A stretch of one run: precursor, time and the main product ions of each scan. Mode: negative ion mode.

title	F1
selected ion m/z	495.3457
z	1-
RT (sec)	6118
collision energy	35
pic 431.1412 / 999
pic 477.4602 / 619
pic 451.4124 / 226
pic 479.3075 / 167
pic 480.4649 / 132
pic 478.4949 / 113
pic 339.2824 / 77
pic 433.4590 / 71
pic 476.4880 / 64
pic 241.0898 / 57
pic 463.2863 / 44
pic 387.3120 / 42
pic 449.4188 / 38
pic 435.4732 / 34

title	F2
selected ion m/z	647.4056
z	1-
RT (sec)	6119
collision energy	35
pic 603.4553 / 999
pic 593.3972 / 518
pic 457.2023 / 363
pic 629.5261 / 272
pic 387.3771 / 145
pic 519.4326 / 100
pic 601.3535 / 100
pic 611.3973 / 83
pic 619.3862 / 56
pic 560.5175 / 53
pic 493.5513 / 53
pic 405.2898 / 53
pic 303.3602 / 51
pic 604.3422 / 48

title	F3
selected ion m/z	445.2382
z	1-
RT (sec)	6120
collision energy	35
pic 381.0407 / 999
pic 400.4288 / 297
pic 401.3860 / 290
pic 427.2736 / 195
pic 277.2834 / 135
pic 399.0768 / 104
pic 409.3135 / 93
pic 407.3367 / 88
pic 388.7030 / 78
pic 353.3559 / 73
pic 355.0127 / 59
pic 382.2347 / 54
pic 441.3034 / 51
pic 383.3835 / 48

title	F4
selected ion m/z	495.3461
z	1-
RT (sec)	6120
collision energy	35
pic 431.1077 / 999
pic 477.4290 / 261
pic 479.3747 / 134
pic 451.5479 / 86
pic 480.2906 / 67
pic 450.7718 / 63
pic 433.4959 / 60
pic 243.1579 / 58
pic 461.4352 / 53
pic 449.2885 / 35
pic 241.0526 / 31
pic 459.1350 / 30
pic 478.5218 / 29
pic 340.3968 / 25

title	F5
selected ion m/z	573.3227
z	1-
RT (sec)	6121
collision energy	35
pic 519.4652 / 999
pic 529.2703 / 53
pic 485.3746 / 39
pic 555.4196 / 31

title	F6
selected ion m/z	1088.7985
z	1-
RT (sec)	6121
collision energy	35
pic 1043.6294 / 999
pic 758.8427 / 175
pic 1071.4956 / 158
pic 759.7809 / 105
pic 1073.4573 / 103
pic 1045.0992 / 91
pic 1027.9650 / 87
pic 875.1349 / 67
pic 841.6591 / 58
pic 763.7158 / 38
pic 822.6643 / 35
pic 516.1713 / 30
pic 1056.9114 / 28
pic 341.3206 / 27

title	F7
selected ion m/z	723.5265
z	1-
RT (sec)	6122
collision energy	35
pic 704.7795 / 999
pic 315.0405 / 909
pic 387.4252 / 906
pic 647.5377 / 531
pic 669.4686 / 385
pic 553.3417 / 371
pic 527.4195 / 362
pic 679.2586 / 352
pic 405.2614 / 340
pic 391.3488 / 336
pic 366.2976 / 329
pic 631.4893 / 328
pic 297.2760 / 292
pic 651.6276 / 289

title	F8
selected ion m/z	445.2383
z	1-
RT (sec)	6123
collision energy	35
pic 381.0904 / 999
pic 401.4144 / 335
pic 427.2987 / 181
pic 407.4418 / 142
pic 409.4989 / 127
pic 400.4532 / 111
pic 426.1723 / 99
pic 439.3214 / 98
pic 355.2549 / 95
pic 276.3349 / 75
pic 388.4031 / 67
pic 335.3027 / 66
pic 317.2713 / 60
pic 389.1595 / 51

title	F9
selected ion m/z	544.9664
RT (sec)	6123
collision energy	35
pic 481.1580 / 999
pic 500.2701 / 412
pic 513.4899 / 311
pic 499.4308 / 281
pic 526.4019 / 152
pic 498.4044 / 151
pic 527.4039 / 117
pic 484.1043 / 93
pic 501.3140 / 80
pic 431.4061 / 58
pic 445.4026 / 48
pic 392.4423 / 45
pic 174.9707 / 45
pic 502.4147 / 44

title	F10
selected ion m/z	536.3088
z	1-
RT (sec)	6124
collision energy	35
pic 519.2559 / 999
pic 521.3693 / 800
pic 204.1617 / 323
pic 517.4717 / 323
pic 491.5750 / 315
pic 471.3641 / 272
pic 463.2847 / 249
pic 363.3120 / 245
pic 498.4298 / 213
pic 283.2208 / 170
pic 436.5139 / 167
pic 474.7317 / 162
pic 263.1457 / 151
pic 450.3114 / 146

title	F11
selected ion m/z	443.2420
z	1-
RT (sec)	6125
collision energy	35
pic 399.4353 / 999
pic 407.4713 / 957
pic 424.3511 / 397
pic 425.5147 / 376
pic 259.2271 / 300
pic 313.2800 / 183
pic 389.3243 / 168
pic 398.4141 / 136
pic 299.2515 / 113
pic 355.3301 / 113
pic 382.4713 / 108
pic 349.0891 / 104
pic 412.4904 / 103
pic 348.2890 / 99

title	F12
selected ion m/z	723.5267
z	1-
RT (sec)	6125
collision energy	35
pic 315.2107 / 999
pic 253.2746 / 440
pic 387.6589 / 439
pic 705.4945 / 430
pic 651.4774 / 347
pic 679.3593 / 337
pic 465.5049 / 336
pic 677.5609 / 264
pic 255.2381 / 262
pic 455.2740 / 223
pic 703.6727 / 209
pic 663.9428 / 201
pic 585.6146 / 187
pic 393.2594 / 178

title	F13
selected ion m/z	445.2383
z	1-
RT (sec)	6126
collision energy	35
pic 381.1793 / 999
pic 401.3479 / 373
pic 427.4279 / 280
pic 409.4843 / 215
pic 400.3055 / 193
pic 437.5057 / 114
pic 407.2646 / 103
pic 373.3100 / 97
pic 195.1452 / 88
pic 277.3116 / 74
pic 279.1996 / 73
pic 438.6789 / 67
pic 399.6831 / 65
pic 408.3913 / 59

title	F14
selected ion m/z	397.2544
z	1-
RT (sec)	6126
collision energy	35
pic 343.2332 / 999
pic 379.2972 / 607
pic 353.2646 / 423
pic 245.1620 / 191
pic 377.3822 / 157
pic 351.0516 / 145
pic 335.3147 / 136
pic 313.3544 / 129
pic 361.2462 / 111
pic 307.0409 / 67
pic 311.2808 / 57
pic 381.8377 / 57
pic 351.8070 / 53
pic 393.3437 / 52

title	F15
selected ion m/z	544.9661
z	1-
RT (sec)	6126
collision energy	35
pic 481.0410 / 999
pic 499.2164 / 263
pic 500.3597 / 212
pic 527.3889 / 129
pic 513.4092 / 94
pic 501.3848 / 79
pic 526.2915 / 66
pic 268.9993 / 52
pic 473.4191 / 42
pic 433.7291 / 34
pic 175.0077 / 33
pic 495.4777 / 24
pic 369.3397 / 23
pic 530.4316 / 23

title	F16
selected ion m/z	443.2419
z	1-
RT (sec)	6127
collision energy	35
pic 399.4250 / 999
pic 387.4228 / 622
pic 398.4052 / 382
pic 424.4855 / 358
pic 353.2321 / 332
pic 425.3857 / 267
pic 389.4177 / 252
pic 388.2383 / 207
pic 371.1514 / 157
pic 381.3381 / 133
pic 415.4146 / 123
pic 355.3494 / 122
pic 259.2020 / 120
pic 397.3697 / 114

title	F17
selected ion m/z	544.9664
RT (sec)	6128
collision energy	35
pic 481.1163 / 999
pic 499.2925 / 423
pic 500.3630 / 386
pic 501.4833 / 159
pic 527.4977 / 106
pic 513.4653 / 80
pic 526.5746 / 62
pic 509.5964 / 40
pic 517.6940 / 33
pic 455.6943 / 31
pic 247.1444 / 30
pic 516.4647 / 25
pic 529.8193 / 23
pic 380.2695 / 20

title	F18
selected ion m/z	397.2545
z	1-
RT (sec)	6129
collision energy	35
pic 343.4095 / 999
pic 379.2865 / 697
pic 353.3602 / 400
pic 309.1116 / 351
pic 369.4131 / 240
pic 377.4649 / 217
pic 269.2262 / 158
pic 395.4130 / 117
pic 229.1911 / 100
pic 361.1773 / 79
pic 293.1617 / 75
pic 299.1901 / 72
pic 247.2007 / 71
pic 341.1627 / 67

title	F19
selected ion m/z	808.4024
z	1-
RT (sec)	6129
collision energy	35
pic 761.4280 / 999
pic 764.3596 / 608
pic 790.5679 / 571
pic 728.4636 / 477
pic 772.5244 / 434
pic 762.5672 / 281
pic 789.7363 / 249
pic 710.3520 / 233
pic 754.5299 / 172
pic 746.4594 / 169
pic 771.8072 / 154
pic 512.4080 / 120
pic 646.3463 / 114
pic 468.4789 / 97

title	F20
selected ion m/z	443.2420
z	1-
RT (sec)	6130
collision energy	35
pic 399.3835 / 999
pic 407.4598 / 776
pic 387.4449 / 549
pic 425.4062 / 427
pic 406.8591 / 182
pic 424.4592 / 167
pic 427.8343 / 134
pic 397.4520 / 111
pic 355.2697 / 102
pic 259.2999 / 97
pic 415.1906 / 97
pic 398.1983 / 94
pic 379.6714 / 91
pic 371.1936 / 84

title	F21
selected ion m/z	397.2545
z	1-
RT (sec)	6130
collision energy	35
pic 343.3638 / 999
pic 325.3874 / 778
pic 379.1833 / 328
pic 353.3001 / 269
pic 351.3156 / 182
pic 377.2293 / 124
pic 337.0886 / 96
pic 379.9937 / 54
pic 241.3047 / 52
pic 329.3397 / 48
pic 251.2974 / 47
pic 155.0038 / 46
pic 367.3376 / 43
pic 354.1301 / 40

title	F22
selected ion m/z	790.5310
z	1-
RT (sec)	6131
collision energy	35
pic 772.2635 / 999
pic 775.4754 / 964
pic 728.7270 / 921
pic 537.2607 / 574
pic 459.2768 / 489
pic 728.0601 / 465
pic 744.3472 / 422
pic 773.6860 / 412
pic 746.8100 / 411
pic 726.3835 / 401
pic 726.9896 / 368
pic 712.2098 / 279
pic 460.3887 / 238
pic 662.6806 / 231

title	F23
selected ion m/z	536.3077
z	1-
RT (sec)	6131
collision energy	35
pic 521.2479 / 999
pic 519.3696 / 751
pic 517.3991 / 564
pic 498.4100 / 335
pic 490.1985 / 310
pic 520.4271 / 195
pic 492.7081 / 172
pic 518.3892 / 166
pic 500.1799 / 144
pic 248.0820 / 139
pic 407.2029 / 133
pic 521.8516 / 117
pic 435.2291 / 103
pic 493.5729 / 100

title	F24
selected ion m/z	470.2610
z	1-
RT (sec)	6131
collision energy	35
pic 426.2903 / 999
pic 451.3882 / 230
pic 452.4076 / 220
pic 453.4508 / 113
pic 455.2419 / 57
pic 428.6602 / 30
pic 424.3806 / 25
pic 341.1029 / 24
pic 388.4049 / 24
pic 271.3361 / 23
pic 454.4816 / 22
pic 442.3756 / 22
pic 381.4265 / 20

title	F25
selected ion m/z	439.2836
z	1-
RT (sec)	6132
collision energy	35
pic 421.3498 / 999
pic 395.4099 / 226
pic 285.2033 / 126
pic 367.2704 / 110
pic 422.7952 / 74
pic 381.4053 / 59
pic 354.8268 / 58
pic 371.0272 / 52
pic 351.7159 / 51
pic 397.3732 / 50
pic 411.4082 / 48
pic 365.4351 / 46
pic 392.9716 / 43
pic 323.7086 / 39

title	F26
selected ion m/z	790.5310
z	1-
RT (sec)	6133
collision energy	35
pic 728.4241 / 999
pic 537.3271 / 729
pic 726.6188 / 700
pic 775.4030 / 689
pic 771.9291 / 576
pic 772.8542 / 549
pic 745.8553 / 442
pic 744.5908 / 436
pic 773.6148 / 422
pic 525.1984 / 371
pic 513.3751 / 333
pic 736.8688 / 314
pic 504.5162 / 312
pic 708.5681 / 288

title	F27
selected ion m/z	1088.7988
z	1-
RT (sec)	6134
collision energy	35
pic 1043.7627 / 999
pic 758.6324 / 245
pic 926.1588 / 120
pic 983.7648 / 106
pic 1072.3197 / 102
pic 1071.1287 / 97
pic 713.5065 / 90
pic 759.6395 / 82
pic 1045.5464 / 81
pic 837.6038 / 76
pic 940.1017 / 58
pic 929.3285 / 52
pic 1042.6125 / 48
pic 1061.2432 / 44

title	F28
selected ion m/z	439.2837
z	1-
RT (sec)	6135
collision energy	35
pic 421.3460 / 999
pic 395.4676 / 222
pic 420.4127 / 70
pic 403.4201 / 63
pic 396.6945 / 62
pic 411.2213 / 55
pic 341.0934 / 44
pic 211.1097 / 37
pic 212.8729 / 36
pic 285.3477 / 31
pic 384.0667 / 29
pic 367.0966 / 27
pic 409.3614 / 26
pic 369.3477 / 26

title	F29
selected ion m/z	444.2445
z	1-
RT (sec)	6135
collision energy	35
pic 387.3539 / 999
pic 408.3610 / 837
pic 400.3292 / 717
pic 407.3667 / 615
pic 425.1750 / 494
pic 381.3861 / 472
pic 426.1982 / 392
pic 389.4459 / 248
pic 371.2444 / 216
pic 277.3370 / 205
pic 357.3605 / 197
pic 416.3983 / 195
pic 390.1427 / 178
pic 316.3516 / 176

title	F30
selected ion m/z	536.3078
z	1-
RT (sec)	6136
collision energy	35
pic 521.4003 / 999
pic 519.2505 / 777
pic 518.2161 / 706
pic 520.5669 / 391
pic 508.1912 / 297
pic 492.1633 / 291
pic 480.4584 / 230
pic 490.1788 / 189
pic 382.2332 / 148
pic 324.1993 / 148
pic 422.3653 / 138
pic 515.5485 / 122
pic 506.6125 / 115
pic 245.0936 / 99

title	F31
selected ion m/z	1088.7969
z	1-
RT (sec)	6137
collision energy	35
pic 1043.7052 / 999
pic 1042.7798 / 752
pic 758.5994 / 381
pic 759.6254 / 163
pic 817.1721 / 144
pic 712.4464 / 115
pic 1070.3533 / 73
pic 834.2227 / 72
pic 893.9330 / 72
pic 1045.4050 / 69
pic 919.7080 / 59
pic 568.5055 / 55
pic 1029.4108 / 46
pic 1073.7284 / 45

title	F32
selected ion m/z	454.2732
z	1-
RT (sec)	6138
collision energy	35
pic 408.2610 / 999
pic 436.2477 / 30
pic 410.2713 / 26

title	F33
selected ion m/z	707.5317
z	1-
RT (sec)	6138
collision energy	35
pic 299.2472 / 999
pic 653.5181 / 382
pic 689.0524 / 186
pic 663.5886 / 183
pic 690.1446 / 170
pic 671.4184 / 112
pic 645.9386 / 87
pic 651.4775 / 79
pic 649.0856 / 78
pic 679.4313 / 72
pic 591.5250 / 69
pic 633.8679 / 67
pic 647.6901 / 64
pic 661.5688 / 61

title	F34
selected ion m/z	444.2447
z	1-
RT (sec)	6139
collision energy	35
pic 387.3358 / 999
pic 400.3643 / 846
pic 425.4419 / 753
pic 389.2658 / 723
pic 381.2268 / 435
pic 354.3448 / 308
pic 407.4608 / 233
pic 429.5214 / 215
pic 439.2565 / 205
pic 369.0775 / 199
pic 390.1317 / 198
pic 314.1960 / 171
pic 437.3636 / 164
pic 426.4872 / 162

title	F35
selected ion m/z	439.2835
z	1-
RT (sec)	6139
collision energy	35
pic 421.3941 / 999
pic 395.3925 / 350
pic 403.0960 / 145
pic 396.7895 / 98
pic 365.3807 / 96
pic 422.2885 / 80
pic 367.3216 / 71
pic 283.0276 / 66
pic 257.0365 / 49
pic 285.3181 / 48
pic 239.1939 / 41
pic 287.2222 / 39
pic 210.1526 / 35
pic 325.0535 / 34

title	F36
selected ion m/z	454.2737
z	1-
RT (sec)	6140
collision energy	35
pic 408.3792 / 999
pic 436.1696 / 56

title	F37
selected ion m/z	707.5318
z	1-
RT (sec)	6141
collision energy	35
pic 299.2961 / 999
pic 653.3843 / 309
pic 688.7080 / 175
pic 689.5851 / 124
pic 571.4100 / 82
pic 644.8082 / 79
pic 627.6287 / 68
pic 661.4522 / 58
pic 671.3909 / 58
pic 663.4925 / 51
pic 574.0037 / 34
pic 690.5131 / 33
pic 464.4631 / 33
pic 297.3712 / 30

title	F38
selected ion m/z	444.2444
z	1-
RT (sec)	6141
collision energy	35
pic 399.3410 / 999
pic 408.4658 / 986
pic 400.2679 / 986
pic 415.4231 / 723
pic 387.3943 / 616
pic 407.2844 / 597
pic 388.7946 / 330
pic 344.0884 / 271
pic 428.2643 / 268
pic 429.6730 / 244
pic 417.4654 / 216
pic 334.9949 / 212
pic 263.2114 / 195
pic 426.3836 / 194

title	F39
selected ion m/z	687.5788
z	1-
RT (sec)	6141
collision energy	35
pic 641.6791 / 999
pic 669.4348 / 78
pic 643.5772 / 56
pic 423.3768 / 21

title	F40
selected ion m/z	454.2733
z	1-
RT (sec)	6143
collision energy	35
pic 408.3295 / 999
pic 407.3301 / 385

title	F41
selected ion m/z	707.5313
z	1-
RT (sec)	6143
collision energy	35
pic 653.4910 / 999
pic 689.0223 / 531
pic 460.7805 / 271
pic 663.6595 / 240
pic 661.2928 / 192
pic 690.5747 / 177
pic 689.8903 / 163
pic 511.3843 / 155
pic 665.0322 / 147
pic 645.7273 / 140
pic 353.1850 / 133
pic 420.5056 / 120
pic 619.5710 / 118
pic 620.2266 / 113

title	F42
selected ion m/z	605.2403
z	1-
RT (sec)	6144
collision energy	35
pic 529.3765 / 999
pic 573.2606 / 271
pic 561.3335 / 32
pic 572.5942 / 25
pic 545.2659 / 25
pic 563.3630 / 22

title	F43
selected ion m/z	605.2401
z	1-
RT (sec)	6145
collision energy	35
pic 529.3134 / 999
pic 573.1000 / 308
pic 561.4785 / 26
pic 269.1031 / 22

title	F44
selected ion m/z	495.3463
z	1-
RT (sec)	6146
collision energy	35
pic 431.0225 / 999
pic 477.4143 / 275
pic 451.4691 / 139
pic 479.3685 / 114
pic 480.3710 / 98
pic 478.3949 / 88
pic 481.2797 / 78
pic 467.4887 / 75
pic 450.3697 / 70
pic 453.3464 / 68
pic 459.4313 / 43
pic 476.5409 / 43
pic 468.3131 / 39
pic 440.1770 / 34

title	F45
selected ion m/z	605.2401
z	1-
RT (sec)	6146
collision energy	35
pic 530.3549 / 999
pic 529.3571 / 344
pic 574.1595 / 259
pic 573.3109 / 163
pic 561.3708 / 46
pic 587.5345 / 25

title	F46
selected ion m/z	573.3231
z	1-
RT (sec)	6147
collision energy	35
pic 519.4741 / 999
pic 529.6099 / 113
pic 555.4477 / 50
pic 537.2446 / 20

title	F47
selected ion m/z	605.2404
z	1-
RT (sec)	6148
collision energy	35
pic 529.3269 / 999
pic 573.1627 / 284
pic 561.5677 / 25
pic 572.5328 / 21

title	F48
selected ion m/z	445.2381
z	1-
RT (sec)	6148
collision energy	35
pic 381.0430 / 999
pic 401.4173 / 617
pic 409.3966 / 350
pic 407.4508 / 267
pic 400.3874 / 156
pic 426.1576 / 130
pic 397.3307 / 126
pic 429.3624 / 106
pic 417.4218 / 104
pic 408.3053 / 102
pic 418.3739 / 92
pic 399.3996 / 89
pic 415.1718 / 87
pic 259.2982 / 83

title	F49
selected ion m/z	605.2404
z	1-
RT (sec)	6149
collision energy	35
pic 529.3544 / 999
pic 530.3491 / 923
pic 573.1588 / 315
pic 574.2111 / 247
pic 561.3935 / 67
pic 562.2835 / 47
pic 587.5750 / 25
pic 533.2553 / 23

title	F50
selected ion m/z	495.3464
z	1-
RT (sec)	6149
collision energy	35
pic 431.1248 / 999
pic 477.5598 / 263
pic 479.4057 / 160
pic 476.9346 / 113
pic 478.6939 / 109
pic 467.4498 / 104
pic 480.3791 / 97
pic 451.4267 / 64
pic 453.0671 / 62
pic 433.4590 / 55
pic 481.2138 / 49
pic 450.6984 / 47
pic 313.3891 / 45
pic 412.7360 / 34

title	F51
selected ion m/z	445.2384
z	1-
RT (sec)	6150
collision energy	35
pic 381.0556 / 999
pic 401.3959 / 398
pic 439.3325 / 153
pic 409.4520 / 148
pic 426.9864 / 123
pic 369.3894 / 105
pic 399.2603 / 101
pic 400.3189 / 91
pic 373.3193 / 72
pic 397.2435 / 71
pic 221.2697 / 71
pic 445.2442 / 65
pic 389.2560 / 61
pic 416.1577 / 60

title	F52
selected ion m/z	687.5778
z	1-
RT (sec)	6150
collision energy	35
pic 641.6980 / 999
pic 669.6400 / 105
pic 672.1830 / 33
pic 643.3676 / 31
pic 433.0345 / 24

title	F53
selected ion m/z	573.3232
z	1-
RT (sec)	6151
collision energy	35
pic 519.5265 / 999
pic 529.2225 / 134
pic 555.5452 / 41

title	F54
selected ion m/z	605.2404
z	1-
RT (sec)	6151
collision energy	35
pic 530.3700 / 999
pic 529.3278 / 585
pic 574.2372 / 323
pic 573.0929 / 218
pic 561.4797 / 39
pic 560.6069 / 27

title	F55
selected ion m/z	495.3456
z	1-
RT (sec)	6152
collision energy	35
pic 431.1491 / 999
pic 477.4049 / 456
pic 479.3503 / 246
pic 433.1895 / 111
pic 451.4088 / 108
pic 467.3435 / 81
pic 476.4035 / 79
pic 450.4405 / 72
pic 448.8685 / 66
pic 478.4013 / 58
pic 453.2174 / 54
pic 459.3295 / 49
pic 480.4485 / 36
pic 433.8268 / 33

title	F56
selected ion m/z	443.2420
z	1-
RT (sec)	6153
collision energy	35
pic 407.4083 / 999
pic 424.4654 / 548
pic 399.3720 / 249
pic 425.4047 / 245
pic 351.1949 / 145
pic 397.3561 / 141
pic 413.4770 / 140
pic 353.3497 / 140
pic 331.3352 / 129
pic 389.6828 / 115
pic 381.3939 / 109
pic 366.1092 / 108
pic 437.3680 / 102
pic 293.1967 / 98

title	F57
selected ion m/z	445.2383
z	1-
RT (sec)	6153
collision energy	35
pic 381.0921 / 999
pic 401.3115 / 447
pic 409.0291 / 323
pic 427.4187 / 238
pic 389.3502 / 144
pic 400.3547 / 128
pic 388.2672 / 113
pic 426.3942 / 99
pic 373.3105 / 72
pic 383.3586 / 57
pic 374.2471 / 50
pic 237.1757 / 48
pic 437.1572 / 46
pic 411.4226 / 44

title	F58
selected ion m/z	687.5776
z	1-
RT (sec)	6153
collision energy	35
pic 641.7254 / 999
pic 669.6501 / 32
pic 626.1525 / 32
pic 643.4432 / 23

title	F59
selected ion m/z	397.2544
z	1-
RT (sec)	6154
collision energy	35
pic 325.3493 / 999
pic 343.3670 / 825
pic 379.2338 / 756
pic 353.2362 / 300
pic 369.2735 / 177
pic 298.2488 / 140
pic 351.3243 / 136
pic 361.2705 / 122
pic 339.2024 / 119
pic 380.4054 / 103
pic 262.0399 / 89
pic 381.4102 / 86
pic 299.2875 / 72
pic 377.2328 / 71

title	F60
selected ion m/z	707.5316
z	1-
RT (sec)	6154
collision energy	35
pic 299.3268 / 999
pic 690.6788 / 244
pic 654.4630 / 238
pic 689.9114 / 215
pic 662.2892 / 188
pic 664.7209 / 168
pic 693.4510 / 155
pic 670.1640 / 123
pic 672.5560 / 115
pic 455.3638 / 83
pic 551.9308 / 69
pic 619.5706 / 63
pic 705.7008 / 62
pic 572.5272 / 55

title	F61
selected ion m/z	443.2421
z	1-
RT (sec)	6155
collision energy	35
pic 387.3518 / 999
pic 407.3739 / 795
pic 425.3470 / 707
pic 398.4875 / 408
pic 415.2741 / 283
pic 428.2751 / 267
pic 380.9719 / 196
pic 427.2465 / 161
pic 406.4336 / 140
pic 261.0723 / 138
pic 389.4081 / 131
pic 324.0955 / 117
pic 424.3269 / 98
pic 337.2303 / 95

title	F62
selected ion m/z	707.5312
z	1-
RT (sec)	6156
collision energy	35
pic 299.3110 / 999
pic 300.2319 / 795
pic 690.6985 / 782
pic 689.8932 / 441
pic 654.5562 / 410
pic 664.4926 / 398
pic 672.1470 / 363
pic 691.4438 / 229
pic 662.6230 / 215
pic 494.4449 / 184
pic 539.7083 / 178
pic 482.4872 / 164
pic 356.9131 / 154
pic 567.3525 / 146

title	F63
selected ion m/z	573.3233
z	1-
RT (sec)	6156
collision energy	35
pic 519.4578 / 999
pic 529.2342 / 52
pic 554.7325 / 42
pic 555.4430 / 42

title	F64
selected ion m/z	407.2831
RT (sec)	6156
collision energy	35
pic 389.3427 / 999
pic 325.2372 / 23

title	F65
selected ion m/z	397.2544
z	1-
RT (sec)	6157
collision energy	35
pic 343.4063 / 999
pic 379.2882 / 823
pic 353.3414 / 359
pic 335.3276 / 334
pic 351.2641 / 203
pic 361.1873 / 129
pic 377.1644 / 128
pic 341.2560 / 125
pic 313.1014 / 95
pic 309.1576 / 85
pic 369.3834 / 80
pic 187.1589 / 62
pic 229.1219 / 56
pic 245.0041 / 47

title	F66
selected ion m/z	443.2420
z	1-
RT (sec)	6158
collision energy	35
pic 425.3558 / 999
pic 387.3845 / 855
pic 407.3573 / 781
pic 399.4886 / 777
pic 396.8784 / 330
pic 355.1631 / 274
pic 353.2875 / 225
pic 384.4210 / 178
pic 406.3810 / 175
pic 381.2206 / 159
pic 305.3349 / 148
pic 371.3165 / 129
pic 383.4032 / 127
pic 293.1281 / 124

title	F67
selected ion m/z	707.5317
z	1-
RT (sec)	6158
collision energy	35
pic 299.2138 / 999
pic 300.2914 / 621
pic 654.5300 / 491
pic 664.5540 / 428
pic 690.6690 / 363
pic 691.7019 / 315
pic 689.7524 / 291
pic 662.4493 / 213
pic 665.7717 / 156
pic 676.3574 / 150
pic 378.3244 / 150
pic 646.5358 / 107
pic 647.8039 / 99
pic 342.3552 / 61

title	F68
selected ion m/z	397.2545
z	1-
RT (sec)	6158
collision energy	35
pic 325.3782 / 999
pic 343.3656 / 933
pic 379.1851 / 632
pic 353.3142 / 331
pic 369.3479 / 280
pic 335.4050 / 189
pic 311.1919 / 87
pic 361.3289 / 86
pic 351.1444 / 85
pic 327.3840 / 72
pic 377.2832 / 66
pic 354.2224 / 58
pic 279.1952 / 57
pic 202.9393 / 55

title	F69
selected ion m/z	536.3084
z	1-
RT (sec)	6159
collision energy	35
pic 521.2090 / 999
pic 519.2263 / 355
pic 492.5140 / 293
pic 518.5931 / 266
pic 491.6624 / 259
pic 517.8838 / 200
pic 283.1176 / 128
pic 474.4414 / 116
pic 493.2186 / 106
pic 381.3312 / 100
pic 500.3693 / 95
pic 530.3475 / 79
pic 341.3708 / 77
pic 521.9384 / 76

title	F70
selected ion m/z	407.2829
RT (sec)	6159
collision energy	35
pic 389.3252 / 999
pic 325.3036 / 24

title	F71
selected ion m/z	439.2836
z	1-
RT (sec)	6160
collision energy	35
pic 421.3394 / 999
pic 395.4285 / 317
pic 410.6884 / 235
pic 327.2275 / 189
pic 420.3131 / 135
pic 411.4080 / 87
pic 382.7315 / 86
pic 370.2768 / 76
pic 391.8148 / 74
pic 393.0485 / 66
pic 367.3763 / 59
pic 340.3107 / 54
pic 298.3373 / 52
pic 326.2070 / 50

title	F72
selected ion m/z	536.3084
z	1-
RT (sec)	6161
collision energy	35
pic 518.2057 / 999
pic 521.3602 / 935
pic 519.2099 / 862
pic 490.3799 / 440
pic 520.3530 / 411
pic 492.5428 / 292
pic 491.3637 / 277
pic 493.4825 / 146
pic 407.4534 / 146
pic 342.4085 / 135
pic 410.4125 / 114
pic 474.0959 / 114
pic 295.3459 / 100
pic 321.2037 / 97

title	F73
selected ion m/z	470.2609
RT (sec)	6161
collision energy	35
pic 426.2277 / 999
pic 452.3785 / 500
pic 451.3068 / 284
pic 407.6805 / 57
pic 453.3937 / 50
pic 427.3954 / 48
pic 319.0416 / 38
pic 341.2178 / 33
pic 413.6652 / 30
pic 395.4744 / 29
pic 218.0751 / 26
pic 443.6865 / 23
pic 429.0460 / 21

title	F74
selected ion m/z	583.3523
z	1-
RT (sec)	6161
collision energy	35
pic 565.5649 / 999
pic 539.0875 / 777
pic 564.6641 / 472
pic 539.9164 / 388
pic 536.2925 / 388
pic 331.3712 / 375
pic 466.6649 / 312
pic 495.3135 / 288
pic 455.4607 / 257
pic 581.4811 / 238
pic 253.0312 / 226
pic 529.9224 / 219
pic 351.1569 / 216
pic 547.1614 / 184

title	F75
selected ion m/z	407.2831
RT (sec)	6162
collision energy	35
pic 389.3728 / 999

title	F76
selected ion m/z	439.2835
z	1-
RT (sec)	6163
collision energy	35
pic 421.3797 / 999
pic 395.4559 / 260
pic 420.7049 / 180
pic 410.8023 / 136
pic 377.6583 / 125
pic 327.3588 / 100
pic 403.1740 / 93
pic 422.2240 / 82
pic 385.3020 / 70
pic 323.0388 / 60
pic 379.3108 / 56
pic 375.4171 / 56
pic 318.2184 / 55
pic 381.8307 / 52

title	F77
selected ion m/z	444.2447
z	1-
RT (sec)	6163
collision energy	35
pic 425.3416 / 999
pic 399.4216 / 745
pic 407.4938 / 559
pic 400.4395 / 529
pic 414.9419 / 364
pic 388.4679 / 265
pic 354.0036 / 240
pic 416.3521 / 200
pic 426.4336 / 191
pic 176.9087 / 147
pic 439.3730 / 134
pic 288.0652 / 127
pic 398.3635 / 119
pic 234.0786 / 108

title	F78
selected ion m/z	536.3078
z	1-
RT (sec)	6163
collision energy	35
pic 521.3880 / 999
pic 518.5955 / 913
pic 520.4537 / 833
pic 519.3652 / 736
pic 493.4286 / 498
pic 474.4371 / 456
pic 490.1983 / 383
pic 491.7831 / 340
pic 517.3398 / 313
pic 432.2662 / 301
pic 508.4766 / 283
pic 451.6501 / 245
pic 461.1933 / 244
pic 340.1412 / 239

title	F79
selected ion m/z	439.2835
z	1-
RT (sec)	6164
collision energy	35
pic 423.3097 / 999
pic 397.2792 / 981
pic 413.4167 / 342
pic 422.3370 / 340
pic 353.3235 / 261
pic 394.1819 / 218
pic 379.3851 / 206
pic 339.4137 / 179
pic 155.0821 / 174
pic 405.7045 / 139
pic 411.3805 / 108
pic 366.9328 / 106
pic 253.2391 / 105
pic 395.0730 / 103

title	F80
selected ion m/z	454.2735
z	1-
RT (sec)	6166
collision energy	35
pic 408.3714 / 999
pic 436.1213 / 47
pic 435.2286 / 22

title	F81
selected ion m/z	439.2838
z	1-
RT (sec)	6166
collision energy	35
pic 395.4677 / 999
pic 421.3377 / 874
pic 326.3376 / 318
pic 367.3169 / 172
pic 357.2480 / 123
pic 409.7361 / 78
pic 286.8096 / 70
pic 393.0252 / 59
pic 256.1274 / 59
pic 313.1925 / 57
pic 365.3474 / 56
pic 399.4100 / 55
pic 403.4294 / 54
pic 327.1949 / 48

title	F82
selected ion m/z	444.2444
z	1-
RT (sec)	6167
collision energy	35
pic 400.2244 / 999
pic 425.4408 / 564
pic 399.3766 / 552
pic 415.3420 / 410
pic 387.7815 / 383
pic 408.4072 / 364
pic 436.9801 / 357
pic 416.4112 / 297
pic 354.2133 / 252
pic 358.4149 / 237
pic 345.3977 / 223
pic 356.2927 / 221
pic 427.6767 / 218
pic 339.2578 / 210

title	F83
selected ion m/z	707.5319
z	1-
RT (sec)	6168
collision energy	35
pic 299.3560 / 999
pic 653.5414 / 243
pic 661.1975 / 139
pic 689.7365 / 124
pic 663.5867 / 64
pic 688.6042 / 63
pic 298.6886 / 59
pic 647.9500 / 59
pic 518.2531 / 50
pic 671.2725 / 50
pic 604.1667 / 48
pic 645.5047 / 41
pic 633.6821 / 29
pic 407.2662 / 23

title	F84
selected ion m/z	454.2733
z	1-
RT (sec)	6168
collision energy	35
pic 408.4638 / 999
pic 407.5814 / 170
pic 436.1982 / 29

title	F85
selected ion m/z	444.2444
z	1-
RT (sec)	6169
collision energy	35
pic 425.3201 / 999
pic 408.2411 / 694
pic 387.4102 / 589
pic 426.7349 / 522
pic 398.3626 / 486
pic 401.4577 / 450
pic 388.3858 / 381
pic 407.3932 / 376
pic 275.9355 / 353
pic 400.2513 / 318
pic 416.3468 / 302
pic 390.3076 / 267
pic 391.3939 / 249
pic 417.2176 / 246

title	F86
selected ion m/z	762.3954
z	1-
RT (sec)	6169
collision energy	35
pic 718.3785 / 999
pic 534.3761 / 389
pic 744.3958 / 372
pic 745.3991 / 352
pic 726.5341 / 287
pic 490.2555 / 232
pic 446.2958 / 198
pic 682.6801 / 179
pic 747.7584 / 166
pic 507.2748 / 166
pic 725.8521 / 156
pic 743.5953 / 153
pic 674.5047 / 135
pic 508.2928 / 134

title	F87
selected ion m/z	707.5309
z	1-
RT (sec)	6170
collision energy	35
pic 299.2766 / 999
pic 653.4471 / 326
pic 689.7963 / 151
pic 663.4686 / 116
pic 679.5129 / 85
pic 651.3030 / 83
pic 661.4924 / 82
pic 688.7881 / 68
pic 429.5121 / 53
pic 648.8032 / 35
pic 579.2444 / 28
pic 568.6282 / 28
pic 597.1340 / 24
pic 517.8503 / 24

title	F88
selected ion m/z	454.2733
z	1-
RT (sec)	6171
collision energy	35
pic 408.3654 / 999
pic 407.3990 / 224
pic 436.0986 / 36
pic 435.3177 / 27

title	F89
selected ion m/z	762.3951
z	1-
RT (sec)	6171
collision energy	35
pic 718.4434 / 999
pic 534.3757 / 730
pic 746.6879 / 595
pic 726.2704 / 454
pic 745.6395 / 429
pic 743.9110 / 412
pic 682.6419 / 353
pic 507.4247 / 302
pic 509.4368 / 285
pic 744.9705 / 284
pic 508.3746 / 275
pic 700.5406 / 242
pic 572.3926 / 228
pic 747.7042 / 184

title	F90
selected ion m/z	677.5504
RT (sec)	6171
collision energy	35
pic 633.5554 / 999
pic 613.0380 / 905
pic 593.1003 / 879
pic 659.5041 / 581
pic 615.4780 / 331
pic 331.2318 / 286
pic 641.3131 / 286
pic 662.7949 / 285
pic 453.1429 / 271
pic 493.1119 / 244
pic 623.7119 / 230
pic 631.7278 / 228
pic 645.7519 / 185
pic 267.9456 / 161

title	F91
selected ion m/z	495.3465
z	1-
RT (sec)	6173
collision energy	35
pic 431.1277 / 999
pic 477.4111 / 268
pic 479.2331 / 132
pic 451.2063 / 68
pic 478.5047 / 56
pic 433.2158 / 55
pic 476.7367 / 53
pic 480.4649 / 50
pic 341.2046 / 41
pic 453.7117 / 37
pic 255.2021 / 36
pic 313.1281 / 33
pic 393.3444 / 21

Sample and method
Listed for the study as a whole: Petroselinum crispum, blank sample
Acquired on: LTQ-FT (Thermo Fisher Scientific)
This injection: cultivar: Paramount; tissue: root; treatment: cultivation shelf grown, 34S labeled
Study: LC-MS analysis of parsley
